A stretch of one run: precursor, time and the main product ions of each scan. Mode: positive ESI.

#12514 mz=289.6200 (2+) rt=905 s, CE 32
57.070	23
70.065	12
71.086	11
72.318	8
72.327	10
84.960	6
86.096	29
88.076	40
89.079	14
93.070	10
104.107	25
106.086	100
107.090	29
125.000	6
148.532	11
157.536	10
163.014	12
184.074	50
232.107	37
233.112	14
240.099	15
256.003	7
271.283	22
289.620	62
294.107	25
295.112	6
298.622	9
341.175	8

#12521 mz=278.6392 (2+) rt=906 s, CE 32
56.965	5
67.054	5
69.070	4
79.054	4
81.070	8
86.096	10
93.070	6
95.086	6
104.107	26
109.101	4
111.515	5
112.991	16
120.519	11
125.001	4
129.524	16
138.529	4
148.532	68
149.023	19
149.540	4
157.537	45
162.948	4
164.546	5
184.074	34
192.957	4
207.590	8
210.968	5
217.000	4
240.099	19
241.620	4
269.634	25
270.136	4
278.639	100
296.057	3
317.178	28
453.170	5
471.181	4

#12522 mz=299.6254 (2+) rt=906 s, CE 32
57.070	7
67.054	6
71.086	8
79.055	7
81.070	10
83.085	7
86.096	32
91.054	8
95.086	11
97.102	6
104.107	53
109.102	10
111.117	7
125.001	11
131.001	9
140.985	16
141.092	18
141.128	8
156.519	15
157.015	7
163.012	7
177.019	7
184.073	100
184.108	6
211.134	15
240.100	18
255.859	8
258.110	7
267.109	6
285.118	11
285.858	6
290.123	31
290.623	7
291.123	7
294.113	13
299.627	6

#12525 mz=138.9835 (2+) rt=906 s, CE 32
157.178	100

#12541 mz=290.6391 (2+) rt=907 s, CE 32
57.070	5
67.054	6
86.096	15
93.070	6
104.107	36
106.086	6
107.086	7
112.991	14
120.520	10
125.001	6
129.525	20
131.000	7
148.533	50
157.538	45
164.545	8
176.080	6
184.073	38
202.875	6
208.883	8
210.968	7
218.867	26
220.885	10
233.112	5
240.100	24
249.186	9
253.620	24
254.120	8
262.828	7
281.633	24
282.137	8
290.639	100
294.123	6
335.048	5
341.179	39
342.185	7
477.170	19

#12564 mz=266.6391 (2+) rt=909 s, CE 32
56.965	5
86.096	7
104.107	19
111.514	7
112.991	18
120.519	16
129.525	15
148.532	100
149.034	7
157.538	59
162.946	5
164.546	4
184.074	26
192.957	5
240.098	13
257.634	22
258.136	5
266.639	68
293.178	12
296.057	6
311.189	8

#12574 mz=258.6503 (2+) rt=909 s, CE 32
69.070	10
81.070	16
83.086	10
84.960	12
93.070	19
95.085	18
96.089	10
104.107	100
107.085	14
109.102	12
121.101	15
122.105	11
135.117	17
136.120	13
140.543	37
145.966	10
147.117	18
148.121	20
149.132	11
149.549	100
150.049	14
150.135	11
156.556	18
161.132	16
162.135	25
164.152	11
175.148	12
176.152	21
200.015	14
202.166	10
212.946	30
215.040	52
218.869	16
227.048	11
245.051	69
280.081	16

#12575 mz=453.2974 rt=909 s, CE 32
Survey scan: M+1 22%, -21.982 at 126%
80.948	84
104.107	85
312.259	100
319.192	95

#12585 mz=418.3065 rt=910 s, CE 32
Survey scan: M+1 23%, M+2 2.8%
90.055	22
132.077	100
418.307	39

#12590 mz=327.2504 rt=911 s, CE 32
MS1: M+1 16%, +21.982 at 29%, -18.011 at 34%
80.948	3
82.945	1
83.085	1
84.960	1
86.096	1
98.984	24
145.017	1
157.015	1
174.993	6
204.876	1
251.002	2
311.095	1
313.203	1
327.252	100

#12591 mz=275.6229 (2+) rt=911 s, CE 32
55.055	8
67.054	6
69.070	11
81.070	14
83.085	8
86.097	22
95.085	8
97.101	7
104.107	37
121.101	9
125.000	15
127.132	5
129.366	5
131.000	8
157.518	9
170.996	7
181.025	14
184.074	41
185.012	7
189.004	7
205.548	9
240.099	100
241.104	7
254.957	10
256.025	18
258.010	7
258.103	8
275.624	7
311.151	7
314.031	28
315.031	7
316.029	10
363.132	5

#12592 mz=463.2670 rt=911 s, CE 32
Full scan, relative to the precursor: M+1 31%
51.471	3
51.477	1
80.948	1
463.267	100

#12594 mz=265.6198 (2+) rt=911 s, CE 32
57.070	30
67.054	36
69.070	51
72.938	59
81.070	60
83.086	38
86.097	34
93.070	31
95.086	80
97.101	34
109.101	49
121.101	60
123.117	34
135.118	70
147.512	30
148.533	44
149.133	37
179.143	45
184.073	45
202.985	39
205.157	33
206.867	35
208.883	53
209.118	68
220.997	48
224.878	51
227.952	100
228.452	37
234.959	69
236.958	70
237.611	29
237.912	29
243.967	38
247.242	62
265.618	57
274.626	44

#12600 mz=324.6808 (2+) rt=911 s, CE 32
67.934	13
72.937	12
80.948	18
81.070	19
84.937	11
86.096	10
90.045	10
95.085	13
102.949	10
104.107	15
109.101	17
120.542	12
144.995	11
148.532	42
157.538	18
191.874	11
201.865	14
202.873	82
209.879	13
218.868	50
219.873	16
220.883	53
230.870	13
242.905	16
266.640	98
267.140	22
272.957	18
278.943	33
290.962	64
293.179	91
296.954	100
307.263	26
308.971	47
309.938	21
311.192	91
314.963	45

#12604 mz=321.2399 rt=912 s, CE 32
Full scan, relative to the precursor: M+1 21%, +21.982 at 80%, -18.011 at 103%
80.948	34
81.054	32
81.070	39
94.952	28
95.085	59
204.871	53
206.891	53
220.869	47
222.883	76
272.052	30
289.181	62
293.127	46
303.230	87
306.940	100

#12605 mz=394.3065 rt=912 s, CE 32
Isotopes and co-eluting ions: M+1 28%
80.948	7
90.055	27
132.077	100

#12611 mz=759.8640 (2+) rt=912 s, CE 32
291.805	7
303.805	4
307.802	6
397.907	5
405.876	10
423.887	4
435.920	10
437.918	4
439.916	25
440.919	6
453.930	12
536.863	4
538.871	5
556.881	4
584.900	7
596.898	16
597.900	9
598.891	100
599.893	31
600.896	7
612.888	6
757.866	19
920.835	11
921.837	4

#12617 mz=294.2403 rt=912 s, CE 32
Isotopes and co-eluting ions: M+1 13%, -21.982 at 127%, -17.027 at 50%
80.948	6
81.070	5
84.960	9
85.953	4
99.854	4
114.950	4
190.872	5
208.884	14
221.885	6
230.886	4
236.878	18
248.904	10
250.895	13
254.892	7
265.826	8
266.827	18
268.905	7
294.243	100

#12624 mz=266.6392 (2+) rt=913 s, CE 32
56.965	5
57.070	6
69.070	6
80.948	6
81.070	8
83.086	8
86.097	7
95.086	12
104.107	25
104.948	5
106.965	11
109.101	8
111.515	6
112.991	17
120.520	10
129.525	33
131.002	8
138.530	8
148.532	100
149.035	7
157.538	82
158.038	6
164.546	16
180.957	6
184.074	28
206.929	6
210.968	6
220.955	7
222.885	5
238.968	7
240.102	13
257.634	25
266.639	77
293.180	7
296.055	9
311.191	7

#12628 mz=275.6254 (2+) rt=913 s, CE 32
55.055	13
69.070	16
81.070	26
83.085	18
84.960	13
86.096	31
93.070	11
95.086	20
104.107	58
121.102	20
125.000	15
131.002	11
135.117	17
145.017	13
157.018	11
181.024	12
181.055	10
184.074	79
184.109	10
189.006	11
196.543	9
205.548	17
214.968	16
220.884	21
222.885	12
240.100	100
254.958	21
256.020	27
258.005	10
266.122	33
266.628	17
267.123	10
272.991	9
312.030	16
314.031	41
315.030	10

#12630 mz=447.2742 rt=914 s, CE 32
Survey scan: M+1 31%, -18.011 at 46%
67.055	8
79.055	7
80.948	6
81.033	8
81.070	8
91.055	7
93.069	7
95.085	10
97.029	7
107.086	9
109.101	6
117.070	9
119.086	12
131.086	14
133.102	12
135.116	7
143.085	7
145.101	13
147.116	10
157.102	7
159.117	10
171.117	11
173.134	9
183.118	7
185.132	7
197.135	5
199.149	14
201.164	8
265.197	7
267.213	8
283.205	9
285.221	16
393.248	6
411.245	8
429.265	16
447.281	100

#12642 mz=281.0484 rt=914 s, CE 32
57.070	54
67.054	45
69.070	75
71.086	44
80.948	48
81.070	70
82.944	32
83.085	69
85.064	42
93.070	30
95.086	100
99.044	51
104.108	39
109.101	61
119.085	48
133.101	30
165.091	55
166.062	33
180.888	86
184.072	70
197.892	36
208.885	81
226.892	71
237.007	44
238.892	38
240.096	40
241.107	38
245.225	44
254.920	34
266.994	36

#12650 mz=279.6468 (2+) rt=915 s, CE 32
56.965	5
67.054	4
81.070	6
86.096	24
95.086	5
104.107	22
112.991	11
120.519	11
125.000	18
129.525	30
138.530	5
148.532	59
149.023	10
149.539	5
157.538	41
164.546	7
180.958	4
181.026	15
184.074	45
210.968	4
240.100	81
241.104	10
242.629	9
270.642	21
271.144	5
279.647	100
319.194	97
320.198	16
337.205	27
338.209	4
351.221	4

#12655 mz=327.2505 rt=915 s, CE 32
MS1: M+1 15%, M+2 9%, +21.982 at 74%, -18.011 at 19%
80.948	1
98.984	12
104.107	1
107.137	1
133.085	1
174.992	4
184.072	1
211.931	1
240.100	1
311.095	1
327.251	100

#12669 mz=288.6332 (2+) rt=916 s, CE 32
57.070	5
81.070	8
86.096	25
88.075	14
95.086	9
104.107	31
106.086	33
125.001	16
143.000	8
151.005	6
153.022	9
165.020	7
167.037	11
170.995	6
181.025	10
181.057	6
184.036	6
184.073	100
185.011	8
185.076	8
195.066	6
196.542	6
205.547	6
223.567	6
240.099	66
241.104	11
256.020	11
256.095	9
279.129	17
288.633	9
312.029	7
314.031	9
335.166	6
336.171	12
337.167	11
338.166	6

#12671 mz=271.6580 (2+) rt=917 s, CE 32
67.054	7
81.070	10
86.097	15
95.086	9
104.107	28
109.101	5
121.535	6
125.000	10
140.544	46
141.044	6
149.549	100
150.050	19
156.557	17
158.553	5
181.027	11
184.072	11
234.640	6
240.099	69
241.102	4
242.063	5
244.264	12
262.651	5
271.658	33
273.998	9
280.080	22
298.090	6
303.217	36
304.218	8
321.229	40
322.227	10

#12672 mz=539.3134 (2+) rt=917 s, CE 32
81.070	6
86.096	28
95.085	5
104.107	100
125.000	7
181.026	7
184.073	10
203.047	9
240.099	43
319.194	12
337.276	24
371.180	11
455.186	6
473.195	8
502.305	5
509.779	11
510.279	5
539.313	89
682.279	10
838.537	4
974.518	5

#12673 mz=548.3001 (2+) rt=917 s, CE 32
86.096	19
104.107	59
125.000	8
184.073	100
185.077	6
240.100	11
335.164	6
337.272	5
502.330	12
503.336	6
520.348	16
574.261	5
575.263	5
576.261	11

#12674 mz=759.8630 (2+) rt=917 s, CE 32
291.804	5
307.800	5
380.738	4
397.906	5
405.873	11
423.882	5
435.922	9
439.915	25
440.917	5
453.928	10
538.868	5
584.899	7
596.900	7
597.905	4
598.891	100
599.892	33
600.891	11
612.886	5
757.864	19
759.865	4
920.838	11
921.836	5

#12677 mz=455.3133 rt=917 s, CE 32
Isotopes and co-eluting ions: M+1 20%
67.968	3
104.107	5
153.947	4
184.073	6
190.875	4
203.884	7
240.099	6
271.272	3
319.197	5
411.864	6
437.303	6
441.913	8
455.320	100

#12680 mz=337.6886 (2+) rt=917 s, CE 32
55.055	33
57.034	26
67.054	73
69.070	60
79.054	22
81.070	100
83.086	43
91.054	15
93.070	25
95.085	95
97.100	26
104.107	18
107.086	23
109.101	48
121.101	22
123.117	24
133.102	25
170.995	42
174.990	37
185.012	44
189.006	76
199.028	29
202.875	25
203.022	31
211.026	21
218.868	45
220.884	24
225.041	50
239.058	30
240.100	32
279.647	76
280.152	25
290.961	21
308.976	23
319.193	47
335.152	29

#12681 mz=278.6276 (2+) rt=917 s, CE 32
57.070	8
67.054	20
72.938	8
81.070	24
86.096	28
95.086	28
104.108	13
107.085	7
109.102	15
121.101	8
123.117	9
125.001	11
147.513	9
148.533	17
149.024	100
156.519	7
157.538	17
184.073	43
205.000	7
208.884	12
217.002	13
224.105	10
235.014	15
236.174	11
240.099	35
247.014	10
250.616	7
256.006	18
261.224	10
265.026	8
278.630	25
287.138	8
287.632	30
288.139	8
319.195	29
337.201	10

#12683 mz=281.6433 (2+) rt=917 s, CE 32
69.070	12
71.085	11
81.070	20
83.085	11
86.097	24
95.087	22
104.107	34
109.102	11
116.984	13
121.101	11
125.000	17
131.521	19
133.102	10
150.530	32
158.539	12
159.039	11
159.535	19
165.093	12
166.543	12
166.941	10
180.888	14
181.027	15
184.073	44
208.884	20
215.852	10
226.893	11
240.101	84
241.108	14
244.629	10
250.178	100
272.642	19
281.643	75
299.061	46
300.063	14
323.186	73
341.199	28

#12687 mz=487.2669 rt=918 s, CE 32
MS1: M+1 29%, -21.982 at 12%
86.096	1
104.107	1
184.072	1
204.244	1
216.276	1
240.100	1
319.129	1
319.204	1
455.191	1
473.196	1
487.265	100

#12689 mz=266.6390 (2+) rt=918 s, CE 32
55.054	13
67.054	24
69.070	27
81.070	38
83.085	25
91.055	12
95.085	47
97.101	16
98.059	13
104.107	37
106.964	34
109.101	36
112.991	20
120.519	14
123.117	17
129.523	44
148.532	100
157.537	91
164.544	16
184.074	49
195.946	19
213.956	65
220.957	17
226.938	17
238.966	26
240.099	16
251.977	18
252.895	12
257.633	28
266.639	85
269.982	27
296.056	13
334.167	22
335.166	14
470.159	20
471.158	37

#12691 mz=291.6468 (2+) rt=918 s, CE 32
56.965	6
79.054	4
86.096	22
95.085	4
104.107	31
111.514	7
112.991	12
120.519	16
125.000	15
129.525	14
148.532	56
149.033	6
157.538	27
162.947	8
180.957	4
181.026	11
184.074	41
192.957	6
240.099	59
241.102	4
254.628	14
255.130	4
282.642	26
283.145	6
291.647	100
296.056	5
343.194	83
344.197	16
479.187	10

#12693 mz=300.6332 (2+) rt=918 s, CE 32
86.097	23
104.107	31
125.001	10
140.985	7
151.005	5
157.017	5
165.022	7
177.022	5
181.023	6
184.073	100
185.077	6
191.037	5
240.099	26
256.006	5
256.093	5
258.108	6
291.130	29
291.628	6
294.110	11
314.030	4

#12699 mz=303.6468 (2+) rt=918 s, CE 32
56.965	7
67.054	6
86.096	31
91.055	6
93.070	6
95.085	4
104.107	43
105.070	4
112.991	8
119.085	5
120.519	10
125.000	21
129.525	21
131.002	4
148.532	37
157.537	30
162.948	7
164.545	7
180.957	6
181.027	12
184.074	65
185.075	5
198.968	5
210.969	5
211.591	7
216.875	5
218.888	5
240.100	72
241.102	7
266.628	6
294.640	19
295.141	5
303.647	100
367.194	90
368.198	18
503.182	11

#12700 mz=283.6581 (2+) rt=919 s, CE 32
55.055	20
57.070	24
67.054	33
69.070	33
71.086	24
79.054	19
81.070	42
83.086	21
85.101	15
86.096	35
91.055	17
93.070	22
95.086	45
97.101	16
104.107	86
109.101	23
119.085	15
121.101	13
135.118	14
140.544	40
141.043	15
149.549	100
150.050	21
156.021	24
156.557	19
184.073	27
237.957	14
240.099	83
246.639	43
251.181	13
267.139	25
268.128	19
280.077	53
283.658	92
327.215	67
328.219	21

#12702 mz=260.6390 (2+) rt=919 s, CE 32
56.965	5
57.070	8
71.086	5
86.096	7
95.085	5
104.107	19
112.991	18
120.518	14
129.525	32
131.002	7
135.014	5
138.530	5
148.532	100
157.538	68
158.040	5
164.546	15
167.917	6
168.925	13
184.073	30
185.927	11
203.938	17
210.970	5
213.960	23
216.042	5
219.878	7
220.883	6
227.973	7
231.970	14
240.101	8
246.052	6
247.050	7
251.634	20
252.132	5
260.639	48
296.059	6
299.192	10

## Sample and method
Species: Homo sapiens
Mass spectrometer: Thermo Q Exactive HF-X Orbitrap
Run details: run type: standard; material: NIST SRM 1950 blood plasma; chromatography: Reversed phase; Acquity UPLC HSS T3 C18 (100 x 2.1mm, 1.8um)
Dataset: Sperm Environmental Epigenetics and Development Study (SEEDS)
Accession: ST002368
